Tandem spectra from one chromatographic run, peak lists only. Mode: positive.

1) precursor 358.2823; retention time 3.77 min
86.101 999
199.183 374
245.189 194
204.064 169
130.089 158
87.103 130
96.047 104
110.076 84
120.086 77
149.098 71
84.085 70
180.106 68
93.073 60

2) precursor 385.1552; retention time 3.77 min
180.105 999
124.078 142
303.169 119
181.108 109
260.130 49
120.083 38
84.085 33
260.056 31
121.090 31
81.074 29
125.084 23
110.074 21
383.204 21
195.117 21

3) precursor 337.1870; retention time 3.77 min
164.073 999
136.079 258
182.084 258
124.079 160
165.076 54
183.087 23
137.082 22

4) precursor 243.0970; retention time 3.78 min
172.090 999
198.069 775
216.079 536
170.074 268
145.079 190
200.084 112
173.092 92
130.068 82
199.072 77
217.081 58
103.058 47
118.068 42
157.070 37
190.100 36

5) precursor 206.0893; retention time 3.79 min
146.063 999
128.052 311
132.047 114
147.065 45
118.069 30
129.056 20

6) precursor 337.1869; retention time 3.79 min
164.073 999
136.079 310
182.084 236
124.079 227
165.075 116
96.085 43
166.087 37
140.072 36
147.120 31
126.096 29
138.093 29
84.086 29
105.074 25

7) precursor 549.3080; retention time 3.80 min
146.084 999
259.167 826
263.141 361
287.162 316
120.084 205
116.074 195
260.169 133
100.079 111
264.143 76
147.087 65
241.158 61
86.101 60
434.228 52
288.164 36

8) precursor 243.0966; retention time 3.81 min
172.090 999
198.068 881
216.079 603
170.074 227
145.079 194
130.069 133
200.084 126
173.093 89
199.072 78
103.058 59
118.070 47
116.054 41
217.082 38
190.100 36

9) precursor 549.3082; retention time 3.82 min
146.084 999
259.167 765
263.142 395
287.162 326
116.074 218
120.085 209
260.170 124
100.080 101
86.100 94
147.086 94
288.166 78
241.157 53
264.142 51
434.230 44

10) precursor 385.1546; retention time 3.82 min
180.105 999
124.079 167
181.105 118
120.084 56
303.177 40
147.116 37
138.096 35
220.135 32
383.206 31
162.097 30
183.119 25
157.107 22
329.206 21
133.106 20

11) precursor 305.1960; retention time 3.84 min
180.105 999
120.085 160
124.079 136
138.094 118
181.107 111
95.090 71
105.075 53
121.090 50
131.092 50
126.094 45
119.089 44
166.090 44
147.120 43
93.073 42

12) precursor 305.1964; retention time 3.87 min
180.105 999
120.084 125
121.091 108
181.109 94
107.090 75
95.090 74
144.141 70
124.078 57
138.095 51
258.156 51

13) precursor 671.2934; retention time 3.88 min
343.170 999
466.237 274
344.171 177
467.243 154
120.085 89
546.193 75
180.106 74
547.205 56
468.242 46
243.136 40
428.202 40
451.246 39
86.100 35
536.239 35

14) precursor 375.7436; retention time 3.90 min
303.180 999
120.084 336
129.104 145
304.181 141
263.139 134
86.100 57
233.165 54
110.076 43
103.058 42
70.070 39
121.087 37
107.052 37
185.169 31
84.085 30

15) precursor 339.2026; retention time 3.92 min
164.073 999
136.079 371
182.084 157
165.076 102
181.100 82
124.079 78
323.163 51
138.093 44
137.082 35
277.158 35

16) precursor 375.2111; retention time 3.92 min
303.179 999
304.183 137
120.083 55
110.073 44
109.103 29
147.119 28
135.119 28
121.103 28
180.106 27
109.070 26
245.135 25
210.133 24
189.094 24
156.099 21

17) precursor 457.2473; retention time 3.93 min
206.120 999
309.182 688
229.155 348
144.105 330
126.094 232
107.054 217
180.104 214
143.123 209
207.124 199
291.172 189
183.153 168
187.147 154
292.153 149
211.148 111

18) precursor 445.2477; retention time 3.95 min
250.146 999
267.172 694
137.062 638
268.174 143
251.149 130
179.074 120
138.065 61
72.086 53
301.158 23
249.160 20

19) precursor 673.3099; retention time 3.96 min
344.174 999
281.006 591
343.170 440
548.206 371
469.257 239
345.180 208
549.207 113
282.018 94
227.177 91
199.182 75
86.102 75
468.248 74
283.015 73
187.107 72

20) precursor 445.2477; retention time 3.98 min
250.146 999
137.063 720
267.172 625
251.149 158
179.073 131
268.176 129
72.085 67
138.066 47
253.154 31
252.150 23

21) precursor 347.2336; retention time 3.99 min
159.120 999
145.104 729
329.213 712
311.202 657
157.104 639
161.135 619
147.120 510
203.109 478
217.125 440
171.120 435
131.088 415
173.135 414
253.197 383
143.088 377

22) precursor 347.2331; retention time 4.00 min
273.169 999
159.119 860
345.190 770
145.104 660
157.104 575
329.213 548
161.136 540
171.119 454
311.203 412
147.119 383
133.106 362
253.197 356
119.089 353
203.109 337

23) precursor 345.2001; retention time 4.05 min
273.169 999
274.173 112

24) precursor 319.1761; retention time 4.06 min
148.079 999
194.084 706
166.089 659
134.064 181
176.073 157
149.083 98
135.071 91
259.147 65
167.092 58
132.084 56
124.079 53
106.068 52
136.079 41
195.088 41

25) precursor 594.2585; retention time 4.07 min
478.263 999
335.239 748
460.253 631
479.267 304
208.067 248
336.242 245
353.249 235
461.256 179
227.146 160
126.025 153
317.229 122
253.161 96
480.263 91
354.252 65

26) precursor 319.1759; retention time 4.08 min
148.079 999
166.089 636
194.084 564
134.064 253
176.074 167
135.071 120
145.104 111
149.085 102
132.084 69
299.202 67
195.087 61
124.079 60
167.092 59
106.068 58

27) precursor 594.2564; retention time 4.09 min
478.263 999
335.239 817
460.253 669
479.266 321
208.066 251
336.242 233
461.256 203
353.248 199
126.025 192
227.147 146
317.226 110
480.266 93
253.162 84
462.259 69

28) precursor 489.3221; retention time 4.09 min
233.168 999
120.084 551
261.162 397
86.100 339
229.158 286
234.171 186
116.073 168
262.165 113
487.347 103
199.183 72
263.142 66
175.123 48
227.183 40
180.107 39

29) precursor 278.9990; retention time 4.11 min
189.014 999
232.986 601
181.975 549
235.001 523
177.014 199
260.980 174
193.975 157
190.017 105
233.990 53
236.005 52
176.007 46
191.010 39
183.970 37
261.984 34

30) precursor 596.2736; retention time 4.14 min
462.268 999
337.254 477
463.272 314
126.025 163
319.244 142
338.258 130
227.146 120
208.066 118
480.279 78
464.271 72
213.166 70
199.150 52
209.135 51
227.182 50

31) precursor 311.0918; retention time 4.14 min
156.080 999
156.014 410
108.048 370
92.054 211
245.105 107
155.071 94
154.064 87
218.025 86
173.060 60
230.082 57
157.083 55
127.053 39
141.057 35
125.062 32

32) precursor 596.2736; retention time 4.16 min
462.268 999
337.255 480
463.272 310
126.025 176
319.244 155
338.258 133
227.146 127
208.067 124
464.269 81
480.280 76
213.166 63
209.135 63
199.151 53
227.182 52

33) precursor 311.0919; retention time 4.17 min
156.080 999
156.014 335
108.048 333
92.053 195
154.065 106
245.105 99
218.025 87
155.072 69
157.083 63
173.062 49
141.058 41
230.082 34
127.052 33
157.017 27

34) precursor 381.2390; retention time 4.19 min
147.120 999
175.114 961
193.125 857
345.207 453
363.217 232
176.118 231
105.074 171
119.089 151
148.123 114
194.130 98
157.103 80
95.089 77
299.203 62
91.058 59

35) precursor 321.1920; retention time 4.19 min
150.095 999
136.079 593
108.084 533
168.105 514
178.089 361
196.100 274
126.094 265
148.079 184
83.090 150
194.084 138
166.089 114
151.096 78
303.171 54
134.099 52

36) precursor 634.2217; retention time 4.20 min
536.236 999
537.239 328
554.247 107
538.238 85
518.225 28
555.254 28

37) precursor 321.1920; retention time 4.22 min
150.094 999
108.084 772
136.079 770
168.104 610
126.095 363
178.089 342
196.101 234
148.078 213
83.089 183
169.108 124
166.090 121
194.085 86
275.179 85
105.073 77

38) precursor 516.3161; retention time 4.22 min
126.025 999
462.268 781
337.253 743
480.280 340
355.267 323
319.244 272
159.120 259
161.136 247
463.272 232
338.259 203
208.066 174
147.120 168
213.165 128
199.151 126

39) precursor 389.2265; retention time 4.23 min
317.195 999
318.201 137
147.121 107
353.250 89
371.263 77
107.088 64
119.092 60
157.107 56
153.096 50
135.115 49
143.086 49
199.149 49
183.122 48
331.211 48

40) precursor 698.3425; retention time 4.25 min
450.170 999
451.176 759
575.254 451
576.260 419
573.237 237
574.245 225
452.178 180
408.160 171
577.265 103
180.105 100
301.155 72
303.171 72
410.178 59
453.179 58

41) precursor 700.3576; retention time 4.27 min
451.177 999
450.171 990
575.254 517
698.322 495
576.261 474
452.180 266
573.238 151
577.262 138
408.159 110
574.246 103
301.157 78
453.178 74
180.106 73
303.174 71

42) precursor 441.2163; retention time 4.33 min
177.057 999
145.032 339
178.060 126
265.157 97
117.036 41
149.063 36
146.034 25
248.131 21

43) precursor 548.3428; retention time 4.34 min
227.105 999
242.152 899
157.137 898
529.264 559
270.185 521
185.130 510
454.305 508
86.100 450
355.234 426
199.110 391
327.241 374
156.032 330
173.059 313
190.084 305

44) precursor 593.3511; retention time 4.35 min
344.174 999
343.167 955
468.250 236
345.177 205
469.257 201
591.319 113
470.261 57
466.235 46
467.242 43
346.180 24

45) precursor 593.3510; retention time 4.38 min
344.174 999
343.167 974
345.178 243
468.250 221
469.257 189
591.319 137
470.264 124
466.235 44
467.241 42
346.181 28
471.268 23

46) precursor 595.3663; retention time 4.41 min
470.266 999
344.174 751
345.181 671
343.167 370
471.269 300
593.333 282
468.250 148
469.256 134
346.185 133
472.272 41
166.089 35
126.095 29
592.322 28
462.267 26

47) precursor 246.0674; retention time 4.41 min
228.050 999
182.063 195
229.051 166
212.071 92
166.070 81
194.062 76
173.085 64
230.047 57
204.051 47
200.053 44
184.077 42
201.035 31
145.066 29
159.027 28

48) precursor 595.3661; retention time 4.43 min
344.174 999
470.266 580
345.180 501
343.167 490
593.334 390
468.250 210
471.269 171
469.257 167
346.184 93
462.268 73
337.254 34
592.323 30
472.272 27
166.089 22

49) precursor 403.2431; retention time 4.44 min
331.211 999
332.215 181
333.218 37

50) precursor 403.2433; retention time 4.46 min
331.211 999
332.214 161

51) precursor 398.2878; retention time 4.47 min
131.074 999
331.210 311
103.078 256
189.116 64
132.075 40
95.087 38
117.095 38
99.084 37
263.080 27
149.083 26
161.134 25
85.069 24
175.117 24
396.240 24

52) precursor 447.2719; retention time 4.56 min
375.237 999
124.079 310
140.111 283
376.240 247
253.194 240
271.209 131
135.121 124
134.030 94
159.122 89
95.089 85
287.202 84
213.163 82
136.066 73
161.134 73

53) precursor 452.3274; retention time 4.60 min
156.079 999
110.075 873
271.207 848
406.306 521
253.196 458
159.119 426
213.165 422
397.311 376
283.207 360
147.120 340
135.120 332
415.324 330
199.151 313
161.136 295

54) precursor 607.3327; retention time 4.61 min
180.105 999
303.172 662
181.109 119
304.173 118
482.231 62
124.079 61
357.184 57
182.083 52
317.154 43
257.166 35
313.178 30
315.137 27
314.182 27
347.157 27

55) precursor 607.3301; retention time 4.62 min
180.105 999
303.172 480
357.182 134
181.109 127
304.173 125
124.079 98
182.084 43
317.152 42
482.236 42
164.074 36
358.187 33
605.338 23

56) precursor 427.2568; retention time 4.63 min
255.099 999
253.085 340
123.059 307
256.083 251
205.064 223
165.093 189
124.045 81
155.089 81
177.057 80
145.105 73
131.086 72
159.117 71
257.172 69
167.113 67

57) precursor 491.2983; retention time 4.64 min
419.264 999
420.268 285
367.130 233
369.148 190
180.105 185
204.068 146
368.138 119
159.121 80
412.290 79
489.326 76
421.272 72
120.083 67
303.176 65
429.231 64

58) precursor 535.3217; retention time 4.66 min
410.292 999
462.266 489
128.074 458
126.025 425
463.284 391
249.186 356
465.255 275
411.298 265
337.255 247
148.006 245
483.262 229
429.231 227
144.107 191
137.100 189

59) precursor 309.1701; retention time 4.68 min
144.084 999
107.052 149
145.089 118
121.033 47
117.077 46
118.075 37

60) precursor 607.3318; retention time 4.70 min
180.105 999
303.172 496
482.230 131
182.084 129
357.183 106
304.175 95
358.192 91
181.108 87
484.280 55
124.079 54
164.075 50
483.234 45
359.193 41
287.141 36

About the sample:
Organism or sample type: Mus musculus
MS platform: impact
This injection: infection phase: post; treatment: Trypanosoma cruzi infection (CL+Luc); extract: 50% methanol; time: day 90 post-infection; latitude and longitude as deposited: 32.84 N, 117.26 W; health: Chagas disease (infected); method: LC-MS C18 positive ESI, maXis Impact; material: feces
MassIVE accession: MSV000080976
